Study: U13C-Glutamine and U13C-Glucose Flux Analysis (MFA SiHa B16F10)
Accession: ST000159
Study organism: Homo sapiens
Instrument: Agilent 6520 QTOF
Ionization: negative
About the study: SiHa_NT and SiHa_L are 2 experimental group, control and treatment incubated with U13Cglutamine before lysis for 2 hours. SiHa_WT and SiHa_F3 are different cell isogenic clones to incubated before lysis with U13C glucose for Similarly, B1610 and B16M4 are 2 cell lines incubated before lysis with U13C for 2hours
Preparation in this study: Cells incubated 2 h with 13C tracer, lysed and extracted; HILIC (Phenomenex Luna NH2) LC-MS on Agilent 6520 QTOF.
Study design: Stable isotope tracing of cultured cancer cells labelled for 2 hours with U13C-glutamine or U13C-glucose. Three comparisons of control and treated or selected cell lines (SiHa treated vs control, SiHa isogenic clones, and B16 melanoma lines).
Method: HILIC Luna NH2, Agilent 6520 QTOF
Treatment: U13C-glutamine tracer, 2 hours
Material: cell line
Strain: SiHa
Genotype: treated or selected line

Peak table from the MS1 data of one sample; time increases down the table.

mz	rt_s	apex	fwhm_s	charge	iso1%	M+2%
196.994	1553	1.0e3	10	-	-	-
452.823	1554	1.3e3	17	-	-	-
595.794	1555	2.5e3	112	-	-	-
690.762	1555	1.1e3	88	-	-	-
408.827	1555	1.0e3	26	-	-	-
285.097	1556	1.3e3	20	-	-	-
332.880	1557	1.9e3	14	1	26	-
177.038	1557	1.3e3	22	-	-	-
654.749	1557	1.0e3	5	-	-	-
664.777	1557	9.9e2	76	-	-	-
176.929	1558	2.5e3	16	-	-	-
416.271	1558	1.0e3	12	-	-	-
452.826	1559	1.1e3	7	-	-	-
254.956	1560	1.6e3	23	-	-	-
674.790	1560	1.1e3	4	-	-	-
555.816	1560	1.0e3	24	-	-	-
373.862	1560	9.8e2	13	-	-	-
597.813	1561	1.3e3	16	-	-	-
422.864	1561	1.1e3	40	-	-	-
273.883	1562	1.3e3	19	-	-	-
434.968	1562	1.2e3	12	-	-	-
743.758	1562	1.0e3	59	-	-	-
611.788	1562	1.0e3	70	-	-	-
630.794	1563	1.9e3	196	-	-	-
330.998	1563	1.2e3	97	-	-	-
512.793	1563	9.5e2	22	-	-	-
152.932	1563	9.3e2	112	-	-	-
195.032	1564	1.4e3	31	-	-	-
593.779	1564	1.3e3	242	-	-	-
208.935	1564	1.2e3	19	-	-	-
134.973	1564	1.2e3	88	-	-	-
212.916	1564	1.0e3	9	-	-	-
252.924	1564	9.7e2	62	-	-	-
839.741	1565	1.0e3	22	-	-	-
655.794	1566	2.6e3	272	-	-	-
734.769	1566	2.5e3	240	-	-	-
733.768	1566	1.3e3	63	-	-	-
273.881	1566	1.1e3	15	-	-	-
631.794	1566	9.9e2	101	-	-	-
551.813	1567	2.3e3	54	-	-	-
837.746	1567	1.1e3	44	-	-	-
690.767	1567	1.1e3	12	-	-	-
374.857	1568	1.9e3	18	-	-	-
317.892	1568	1.8e3	222	-	-	-
654.748	1568	9.5e2	11	-	-	-
726.786	1569	1.4e3	52	-	-	-
296.884	1569	1.1e3	25	-	-	-
313.900	1569	1.1e3	27	-	-	-
330.899	1570	1.6e3	53	-	-	-
597.823	1570	1.3e3	9	-	-	-
544.842	1570	1.0e3	7	-	-	-
295.888	1571	1.6e3	19	-	-	-
452.822	1571	1.3e3	17	-	-	-
235.919	1571	1.0e3	9	-	-	-
195.906	1572	1.7e3	13	-	-	-
254.956	1572	1.4e3	46	-	-	-
296.879	1572	1.1e3	11	-	-	-
373.866	1573	1.1e3	19	-	-	-
596.812	1575	2.8e3	7	-	-	-
516.809	1575	1.9e3	12	-	-	-
735.769	1575	1.6e3	216	-	-	-
708.775	1575	1.4e3	160	1	51	-
623.817	1575	1.1e3	10	-	-	-
273.885	1576	1.1e3	13	-	-	-
555.817	1576	9.6e2	13	-	-	-
701.797	1577	1.3e3	69	-	-	-
674.791	1577	1.3e3	16	-	-	-
168.966	1578	1.5e3	25	-	-	-
478.836	1580	2.1e3	14	1	26	-
307.080	1580	1.6e3	20	-	-	-
459.830	1580	1.5e3	95	-	-	-
193.055	1580	1.3e3	84	-	-	-
177.037	1580	1.1e3	7	-	-	-
672.753	1581	1.7e3	179	-	-	-
614.784	1581	1.6e3	128	-	-	-
196.992	1581	1.1e3	24	-	-	-
581.813	1582	1.7e3	266	-	-	-
116.929	1583	2.3e3	102	-	-	-
658.791	1583	2.2e3	258	-	-	-
235.923	1583	1.1e3	11	-	-	-
176.926	1584	2.6e3	5	-	-	-
880.017	1584	1.3e3	22	-	-	-
212.913	1584	1.2e3	7	-	-	-
332.883	1585	1.7e3	50	-	-	-
270.932	1585	1.2e3	22	-	-	-
778.771	1585	1.2e3	30	-	-	-
604.812	1585	9.5e2	43	-	-	-
452.819	1586	1.3e3	10	-	-	-
593.774	1586	1.2e3	10	-	-	-
330.902	1586	1.1e3	26	-	-	-
478.839	1587	2.0e3	54	-	-	-
176.894	1587	1.9e3	25	-	-	-
168.962	1587	1.3e3	10	-	-	-
690.763	1587	1.2e3	48	-	-	-
192.070	1587	1.1e3	98	-	-	-
491.802	1588	1.8e3	87	-	-	-
330.847	1588	1.4e3	59	-	-	-
276.929	1588	1.3e3	8	-	-	-
273.882	1588	1.1e3	29	-	-	-
702.801	1588	9.5e2	6	-	-	-
